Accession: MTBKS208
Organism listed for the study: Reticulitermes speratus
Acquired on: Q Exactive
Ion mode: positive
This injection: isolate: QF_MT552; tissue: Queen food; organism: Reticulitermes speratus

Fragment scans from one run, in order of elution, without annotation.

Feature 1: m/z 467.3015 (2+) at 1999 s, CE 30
[
679.2426	63,
403.2554	58,
375.2545	55,
221.1401	65,
177.1120	231,
166.1732	60,
133.0863	728,
131.0708	74,
111.0736	58,
102.0680	74,
99.4129	46,
91.5945	171,
90.0641	49,
89.0605	1000,
87.0447	133,
80.0553	112,
73.0292	85
]

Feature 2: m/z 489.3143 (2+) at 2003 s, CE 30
[
633.5114	57,
441.2838	65,
201.4554	60,
193.0819	57,
183.1852	52,
177.1125	381,
133.0864	806,
124.0812	91,
123.0813	72,
109.9485	55,
102.0682	95,
101.0602	52,
99.0447	64,
97.0655	86,
91.5968	105,
91.5916	260,
89.0606	1000,
87.0447	149,
81.0698	48,
80.0553	129,
78.4756	47,
73.0292	108,
72.8729	54
]

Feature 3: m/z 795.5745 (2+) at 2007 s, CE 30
[
807.5615	60,
806.5656	83,
748.4978	42,
747.5018	63,
624.5096	86,
623.5007	170,
601.5200	41,
505.3497	63,
504.3436	162,
502.3307	124,
185.0774	51,
184.0736	1000,
146.9817	177,
124.9998	46
]

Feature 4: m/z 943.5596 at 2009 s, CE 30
[
521.2368	338,
512.2206	362,
504.3478	380,
502.3312	600,
346.6526	365,
301.0021	1000,
163.8202	294,
147.8670	385,
89.8962	295,
86.0973	362
]

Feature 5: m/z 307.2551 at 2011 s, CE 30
[
201.1758	53,
113.1241	270,
112.1208	697,
111.1174	1000,
70.0740	180,
69.0708	348
]

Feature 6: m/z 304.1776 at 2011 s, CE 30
[
199.1696	71,
112.1207	83,
111.1174	1000,
69.0707	243
]

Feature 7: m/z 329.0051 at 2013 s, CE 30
[
264.9863	43,
184.9699	86,
176.9897	45,
174.9923	79,
159.0421	44,
98.9847	1000
]

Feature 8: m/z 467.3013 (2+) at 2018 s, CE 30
[
502.0889	57,
390.7547	48,
336.4648	49,
221.1379	105,
199.1264	52,
177.1119	287,
176.8531	43,
176.5394	41,
162.4153	44,
158.2539	44,
155.0995	61,
134.0895	47,
133.0862	711,
124.0808	85,
109.6007	40,
102.0679	111,
97.4164	50,
91.5965	113,
91.5902	197,
90.0644	48,
89.0605	1000,
87.0448	85,
80.0553	85,
73.0656	55,
73.0291	105
]

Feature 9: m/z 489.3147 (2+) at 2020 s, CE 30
[
600.6724	67,
423.0223	69,
199.1256	82,
177.1125	216,
171.2009	59,
155.0993	96,
134.0894	71,
133.0863	821,
111.0819	69,
107.0714	56,
102.1343	48,
102.0680	110,
91.5949	224,
90.9479	51,
89.0605	1000,
87.0447	168,
73.0291	65,
69.0705	54
]

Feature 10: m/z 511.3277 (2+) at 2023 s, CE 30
[
584.7158	147,
390.1927	122,
342.7755	135,
306.4006	166,
215.8371	127,
177.1135	193,
154.8743	122,
133.0865	913,
123.0812	124,
113.1298	121,
95.3940	117,
91.5950	249,
91.5899	138,
89.0608	1000,
87.9413	115,
87.0448	123,
74.9280	98,
73.0293	113
]

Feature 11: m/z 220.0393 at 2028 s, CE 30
[
205.1580	917,
203.1435	576,
187.1730	368,
177.9567	471,
175.1504	365,
165.0616	422,
161.1331	404,
161.0304	446,
155.9338	492,
153.9563	744,
147.0507	682,
138.0241	444,
137.0218	390,
136.9536	738,
135.9458	1000,
115.0761	414,
107.0853	433,
103.8840	420,
93.0865	346,
87.0450	802,
82.0833	358,
69.0711	323,
61.0767	360,
59.0500	795
]

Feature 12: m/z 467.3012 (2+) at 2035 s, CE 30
[
433.3979	54,
381.5382	48,
283.1754	51,
221.1385	64,
177.1123	279,
155.0999	89,
134.0905	59,
133.0864	845,
131.0708	62,
124.0806	122,
115.0763	47,
111.0739	57,
110.2751	47,
102.0683	139,
98.7890	42,
91.5916	175,
91.2482	47,
91.1760	50,
90.0640	50,
89.0606	1000,
88.9010	47,
87.0448	113,
80.0554	113,
73.0292	96
]

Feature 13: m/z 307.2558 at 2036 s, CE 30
[
201.1756	68,
113.1241	282,
112.1208	737,
111.1175	1000,
70.0741	147,
69.0708	343
]

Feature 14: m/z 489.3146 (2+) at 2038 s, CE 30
[
395.1740	54,
391.9511	53,
262.1469	48,
221.1386	90,
177.1123	356,
175.0980	47,
164.1038	62,
146.0941	121,
134.0896	51,
133.0863	666,
131.0712	62,
124.0811	85,
123.0803	62,
113.8924	48,
103.0395	46,
102.0679	140,
91.5935	127,
89.0606	1000,
87.0448	183,
80.0552	95,
73.0654	71,
73.0289	60,
70.1393	45
]

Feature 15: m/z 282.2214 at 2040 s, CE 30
[
282.2220	1000,
239.0960	55,
225.0434	100,
223.0648	74,
213.0437	46,
181.8663	46,
153.9553	53,
150.0271	68,
149.0234	94,
144.0193	65,
142.0290	48,
111.0446	63,
96.0771	45,
83.0859	58
]

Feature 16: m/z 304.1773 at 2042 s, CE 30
[
199.1697	70,
112.1207	83,
111.1174	1000,
69.0707	260
]

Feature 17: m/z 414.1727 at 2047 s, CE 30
[
363.7164	92,
311.0620	150,
287.0228	140,
270.0165	163,
269.0141	1000,
252.0051	106,
251.0021	526,
226.9676	234,
224.1044	80,
206.2181	91,
202.7851	79,
177.8102	91
]

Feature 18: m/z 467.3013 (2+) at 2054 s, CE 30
[
809.8253	55,
488.4536	50,
474.0467	57,
382.5811	51,
377.3188	51,
177.1120	352,
159.3156	54,
155.0996	63,
146.0937	53,
136.9651	51,
133.0862	807,
131.0711	56,
124.0811	94,
113.0602	54,
102.0684	59,
96.8334	43,
96.2190	64,
91.5935	295,
89.0605	1000,
87.0448	115,
80.2806	52,
80.0827	48,
80.0552	172,
73.0292	139
]

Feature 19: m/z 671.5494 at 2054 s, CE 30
[
554.2828	56,
529.5154	121,
528.5169	270,
377.1600	58,
364.3594	67,
281.7408	65,
281.7024	53,
207.1940	195,
206.1907	1000,
198.1515	64,
144.8191	54,
117.0369	50,
75.0402	49,
71.9071	54,
50.9868	50
]

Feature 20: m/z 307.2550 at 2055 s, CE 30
[
201.1756	65,
200.1734	60,
113.1241	301,
112.1207	839,
111.1174	1000,
71.0772	43,
70.0741	192,
69.0708	418
]

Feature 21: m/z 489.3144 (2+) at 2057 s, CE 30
[
893.5059	77,
866.2982	79,
408.5940	75,
343.9585	69,
219.1215	77,
199.1260	92,
193.5635	65,
192.6362	76,
177.1126	280,
176.7108	64,
133.0862	847,
97.0649	89,
95.2955	72,
91.5955	139,
91.5896	152,
89.0605	1000,
88.3012	62,
87.0446	171,
80.0554	105,
76.4768	66,
73.0291	141
]

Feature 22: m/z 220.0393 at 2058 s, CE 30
[
205.1586	1000,
178.0487	503,
177.9563	622,
176.9717	366,
147.0511	457,
136.9534	426,
135.9455	771,
124.0408	334,
121.1010	350,
101.0611	335,
97.0652	363,
95.0859	411,
95.0500	446,
87.0447	764,
71.0498	458,
57.0705	532,
51.0564	288
]

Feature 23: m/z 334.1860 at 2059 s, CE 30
[
250.9355	422,
232.9242	779,
149.0233	1000,
125.0963	466,
120.0247	450,
115.0757	523,
113.0597	653,
109.0649	418,
101.0600	708,
97.0652	902,
89.0607	821,
69.0705	608,
57.0348	443,
51.9776	365
]

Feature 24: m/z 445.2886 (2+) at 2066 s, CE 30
[
537.1196	47,
402.9783	52,
360.0327	60,
359.0293	133,
296.4563	50,
236.2280	47,
221.1385	89,
204.1317	79,
203.1281	289,
177.1127	311,
155.0993	121,
139.1117	54,
134.0899	63,
133.0863	783,
131.0709	63,
124.0812	94,
122.6749	47,
102.9873	40,
102.0682	103,
101.9271	46,
97.0655	70,
91.5946	147,
91.4412	52,
91.0581	59,
90.0641	53,
89.0606	1000,
87.0445	92,
80.0553	137,
79.9929	42,
73.0292	92,
71.0859	43,
69.0704	50
]

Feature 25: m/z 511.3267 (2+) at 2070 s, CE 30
[
788.7688	197,
622.2704	214,
391.9118	223,
214.3949	148,
201.7460	170,
177.1125	375,
133.0862	893,
123.0810	162,
91.5956	343,
91.5898	364,
89.0606	1000,
73.9573	154
]

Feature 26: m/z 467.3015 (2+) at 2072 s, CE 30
[
862.4153	59,
762.8276	57,
673.9582	55,
453.0107	58,
304.2079	61,
258.8525	52,
221.1392	113,
203.2507	49,
199.1264	82,
177.1124	219,
175.0981	49,
155.0993	77,
134.0903	64,
133.5874	55,
133.0863	813,
124.0812	104,
121.9547	55,
116.6787	50,
115.0771	53,
107.0707	73,
103.7769	55,
102.0682	204,
91.5942	147,
89.0606	1000,
87.0446	140,
80.0551	146,
73.0655	51,
73.0291	55,
67.1753	46
]

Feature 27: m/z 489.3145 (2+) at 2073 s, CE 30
[
566.6591	82,
562.1879	71,
552.7690	83,
523.6523	68,
495.5229	75,
486.1356	81,
406.1784	80,
309.7182	83,
301.1698	62,
221.1391	147,
199.1256	101,
177.1125	323,
149.1763	80,
133.0865	837,
124.0806	92,
115.7615	66,
102.0686	161,
91.5958	111,
91.5910	97,
90.0648	55,
89.4744	55,
89.0607	1000,
87.0448	130,
84.0118	61,
80.0551	105,
76.8219	61,
73.0656	74,
73.0290	84
]

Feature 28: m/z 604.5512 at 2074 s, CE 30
[
601.3995	658,
543.5285	621,
539.0751	642,
534.5192	805,
456.2511	697,
437.4172	748,
267.6994	688,
75.0450	558,
71.0864	838,
57.0708	1000,
50.9621	492
]

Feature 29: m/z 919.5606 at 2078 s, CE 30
[
526.6653	121,
506.4952	123,
504.3476	187,
478.3282	682,
466.8136	125,
343.0459	253,
301.0009	1000,
184.0732	266,
172.1601	115,
166.8524	110,
104.1078	235,
86.0972	356
]

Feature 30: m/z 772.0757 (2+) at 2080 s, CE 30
[
783.5662	53,
782.5676	71,
723.4932	65,
600.5076	49,
599.5009	121,
577.5179	62,
504.3469	96,
479.3334	51,
478.3300	173,
185.0773	53,
184.0736	1000,
146.9820	222
]
